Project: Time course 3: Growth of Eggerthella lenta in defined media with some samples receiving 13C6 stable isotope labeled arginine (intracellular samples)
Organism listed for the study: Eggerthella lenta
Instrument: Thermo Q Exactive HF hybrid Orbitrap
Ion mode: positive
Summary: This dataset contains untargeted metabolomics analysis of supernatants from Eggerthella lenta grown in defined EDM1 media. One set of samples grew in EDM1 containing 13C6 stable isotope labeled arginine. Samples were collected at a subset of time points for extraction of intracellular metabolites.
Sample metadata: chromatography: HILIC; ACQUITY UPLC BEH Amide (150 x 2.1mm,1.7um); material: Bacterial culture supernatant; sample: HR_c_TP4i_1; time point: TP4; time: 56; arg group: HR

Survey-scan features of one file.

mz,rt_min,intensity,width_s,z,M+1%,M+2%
214.033,2.54,3.0e5,22,-,-,-
316.212,2.54,2.1e5,10,-,-,-
182.976,2.54,1.8e5,19,-,-,-
141.967,2.54,1.4e5,14,-,-,-
214.064,2.54,1.0e5,3,-,-,-
141.928,2.54,6.7e4,16,-,-,-
182.939,2.54,6.5e4,17,-,-,-
218.091,2.54,4.6e4,18,-,-,-
337.121,2.54,4.1e4,43,-,-,-
213.197,2.54,3.8e4,12,-,-,-
271.275,2.55,2.1e5,10,-,-,-
141.953,2.55,2.0e5,6,-,-,-
214.112,2.55,2.0e5,18,-,-,-
142.004,2.55,1.7e5,18,-,-,-
129.102,2.55,1.1e5,69,-,-,-
538.724,2.55,9.8e4,13,-,-,-
144.988,2.55,8.9e4,6,-,-,-
246.243,2.55,8.0e4,15,-,-,-
196.120,2.55,7.5e4,24,-,-,-
228.268,2.55,6.1e4,10,-,-,-
464.723,2.55,5.3e4,13,-,-,-
277.860,2.55,5.1e4,32,-,-,-
141.102,2.55,5.0e4,53,-,-,-
438.379,2.55,4.9e4,16,-,-,-
114.935,2.55,4.4e4,9,-,-,-
181.134,2.55,3.9e4,11,-,-,-
198.196,2.56,7.8e4,12,-,-,-
231.130,2.56,6.0e4,6,-,-,-
164.074,2.56,5.1e4,4,-,-,-
242.285,2.56,5.0e4,2,-,-,-
106.050,2.56,5.0e4,9,-,-,-
146.097,2.56,4.5e4,14,-,-,-
158.024,2.57,9.8e4,8,-,-,-
272.903,2.57,4.0e4,6,-,-,-
385.379,2.58,2.1e5,5,-,-,-
182.154,2.58,4.5e4,22,-,-,-
126.091,2.60,5.3e4,11,-,-,-
214.060,2.61,8.6e4,9,-,-,-
197.168,2.61,7.5e4,6,-,-,-
154.134,2.61,4.6e4,11,-,-,-
206.067,2.61,4.4e4,7,-,-,-
214.030,2.62,2.7e5,7,-,-,-
141.953,2.62,1.9e5,7,-,-,-
302.288,2.62,1.0e5,12,-,-,-
212.119,2.62,7.9e4,5,-,-,-
221.994,2.62,6.5e4,4,-,-,-
196.117,2.62,6.2e4,11,-,-,-
386.383,2.62,4.5e4,5,-,-,-
198.177,2.63,2.7e5,20,-,-,-
213.207,2.63,9.0e4,6,-,-,-
313.929,2.63,4.5e4,19,-,-,-
182.978,2.64,1.4e5,14,-,-,-
214.151,2.64,8.1e4,3,-,-,-
208.170,2.64,5.9e4,80,-,-,-
223.054,2.64,4.9e4,13,-,-,-
301.285,2.65,4.7e5,17,-,-,-
74.099,2.65,1.3e5,13,-,-,-
144.976,2.65,7.5e4,12,-,-,-
99.969,2.65,6.9e4,8,-,-,-
348.311,2.65,6.1e4,7,-,-,-
329.317,2.65,4.6e4,5,-,-,-
272.903,2.65,3.9e4,3,-,-,-
198.196,2.66,7.6e4,5,-,-,-
141.969,2.66,6.8e4,16,-,-,-
141.989,2.66,6.7e4,11,-,-,-
233.122,2.66,5.9e4,71,-,-,-
99.014,2.66,5.8e4,5,-,-,-
100.039,2.66,4.5e4,11,-,-,-
343.212,2.66,4.1e4,28,-,-,-
183.030,2.67,6.2e4,29,-,-,-
183.984,2.68,6.6e4,9,-,-,-
152.107,2.68,6.2e4,8,-,-,-
176.960,2.68,4.0e4,6,-,-,-
77.039,2.69,6.0e5,13,-,-,-
201.991,2.69,5.1e5,5,-,-,-
116.143,2.69,1.2e5,18,-,-,-
178.975,2.69,7.5e4,4,-,-,-
181.170,2.69,4.0e4,36,-,-,-
199.996,2.69,3.9e4,2,-,-,-
327.337,2.69,3.9e4,6,-,-,-
160.965,2.70,5.2e5,5,-,-,-
438.835,2.70,1.4e5,6,-,-,-
292.904,2.70,9.3e4,5,-,-,-
140.967,2.70,5.3e4,10,-,-,-
77.999,2.70,5.0e4,15,-,-,-
157.170,2.70,7.3e4,10,-,-,-
116.975,2.70,5.2e4,7,-,-,-
182.942,2.70,4.7e4,7,-,-,-
335.931,2.70,4.4e4,4,-,-,-
99.014,2.71,6.1e4,4,-,-,-
440.835,2.71,5.0e4,5,-,-,-
272.186,2.71,4.4e4,9,-,-,-
333.931,2.73,6.9e4,5,-,-,-
294.905,2.73,4.8e4,4,-,-,-
258.886,2.73,4.6e4,27,-,-,-
245.267,2.74,4.3e5,5,-,-,-
357.348,2.74,3.5e5,5,1,23,-
182.190,2.74,1.9e5,8,-,-,-
200.237,2.74,1.6e5,8,-,-,-
214.056,2.74,8.6e4,12,-,-,-
197.168,2.74,8.4e4,9,-,-,-
198.195,2.74,7.7e4,4,-,-,-
214.204,2.74,4.1e4,16,-,-,-
214.123,2.75,7.3e4,20,-,-,-
214.060,2.75,7.2e4,4,-,-,-
109.022,2.76,5.3e4,15,-,-,-
355.877,2.76,4.8e4,21,-,-,-
244.191,2.76,4.7e4,6,-,-,-
214.064,2.77,1.1e5,12,-,-,-
215.104,2.77,9.4e4,8,-,-,-
309.895,2.78,4.0e4,19,-,-,-
213.207,2.80,6.9e4,6,-,-,-
184.181,2.80,4.8e4,13,-,-,-
99.969,2.80,4.2e4,3,-,-,-
228.008,2.80,4.2e4,6,-,-,-
60.045,2.81,4.6e5,6,-,-,-
139.999,2.81,1.1e5,45,-,-,-
144.977,2.81,6.5e4,11,-,-,-
187.981,2.81,5.2e4,6,-,-,-
140.966,2.81,4.6e4,5,-,-,-
437.797,2.81,3.9e4,16,-,-,-
299.306,2.82,2.5e5,5,1,17,-
230.248,2.82,6.3e4,7,-,-,-
146.118,2.83,1.3e5,5,-,-,-
215.105,2.83,1.2e5,7,-,-,-
197.168,2.83,7.8e4,6,-,-,-
231.130,2.83,6.5e4,5,-,-,-
217.098,2.83,5.5e4,14,-,-,-
146.987,2.83,4.3e4,16,-,-,-
193.106,2.83,4.2e4,6,-,-,-
214.032,2.84,2.5e5,9,-,-,-
141.970,2.86,6.5e4,10,-,-,-
74.085,2.88,5.5e4,43,-,-,-
99.014,2.89,5.9e4,12,-,-,-
313.144,2.89,5.4e4,55,-,-,-
111.020,2.90,2.0e5,79,-,-,-
136.112,2.90,1.2e5,6,-,-,-
214.064,2.90,1.1e5,5,-,-,-
214.205,2.90,5.2e4,18,-,-,-
237.232,2.90,5.0e4,20,-,-,-
77.039,2.91,5.7e5,13,-,-,-
218.212,2.91,1.3e5,13,-,-,-
246.243,2.91,5.3e4,9,-,-,-
214.129,2.91,4.7e4,5,-,-,-
214.973,2.92,1.9e5,2,-,-,-
140.967,2.92,4.4e4,6,-,-,-
200.074,2.92,4.2e4,13,-,-,-
187.017,2.92,4.2e4,9,-,-,-
119.975,2.92,4.1e4,52,-,-,-
77.999,2.95,4.3e4,14,-,-,-
137.107,2.95,3.8e4,13,-,-,-
60.045,2.96,5.3e5,17,-,-,-
84.081,2.96,1.3e5,25,-,-,-
184.989,2.96,9.1e4,6,-,-,-
218.091,2.96,5.2e4,23,-,-,-
230.248,2.96,5.1e4,27,-,-,-
146.987,2.96,4.1e4,10,-,-,-
198.177,2.97,2.3e5,8,-,-,-
144.989,2.97,9.7e4,48,-,-,-
140.967,2.97,5.6e4,9,-,-,-
165.114,2.97,4.1e4,33,-,-,-
131.118,2.98,1.6e5,103,-,-,-
213.213,2.98,1.3e5,6,-,-,-
99.969,2.98,6.8e4,8,-,-,-
78.042,2.98,5.3e4,34,-,-,-
438.379,2.98,4.5e4,31,-,-,-
366.798,2.98,4.2e4,21,-,-,-
214.030,2.99,2.8e5,14,-,-,-
96.961,2.99,1.2e5,30,-,-,-
182.999,2.99,5.8e4,15,-,-,-
123.964,2.99,2.0e5,78,-,-,-
214.978,2.99,1.2e5,4,-,-,-
183.985,2.99,1.1e5,19,-,-,-
213.207,2.99,1.1e5,8,-,-,-
141.928,2.99,5.8e4,35,-,-,-
405.824,2.99,5.2e4,9,-,-,-
214.109,3.00,2.9e5,9,-,-,-
223.054,3.00,4.5e4,9,-,-,-
221.994,3.00,4.1e4,7,-,-,-
271.274,3.01,5.6e5,6,1,15,-
214.070,3.01,2.8e5,15,-,-,-
215.105,3.01,1.0e5,8,-,-,-
198.195,3.01,9.9e4,20,-,-,-
214.119,3.01,8.9e4,18,-,-,-
214.057,3.01,7.6e4,12,-,-,-
214.127,3.01,7.4e4,6,-,-,-
196.118,3.01,6.2e4,15,-,-,-
146.118,3.01,5.7e4,7,-,-,-
182.970,3.01,5.4e4,19,-,-,-
99.969,3.01,5.4e4,2,-,-,-
318.264,3.01,5.3e4,13,-,-,-
165.139,3.01,5.0e4,9,-,-,-
110.060,3.01,3.9e4,12,-,-,-
182.973,3.02,7.1e4,6,-,-,-
144.977,3.02,5.2e4,5,-,-,-
141.991,3.02,4.2e4,5,-,-,-
214.034,3.03,2.3e5,8,-,-,-
214.144,3.04,2.1e5,10,-,-,-
197.168,3.04,1.1e5,17,-,-,-
182.976,3.05,1.6e5,21,-,-,-
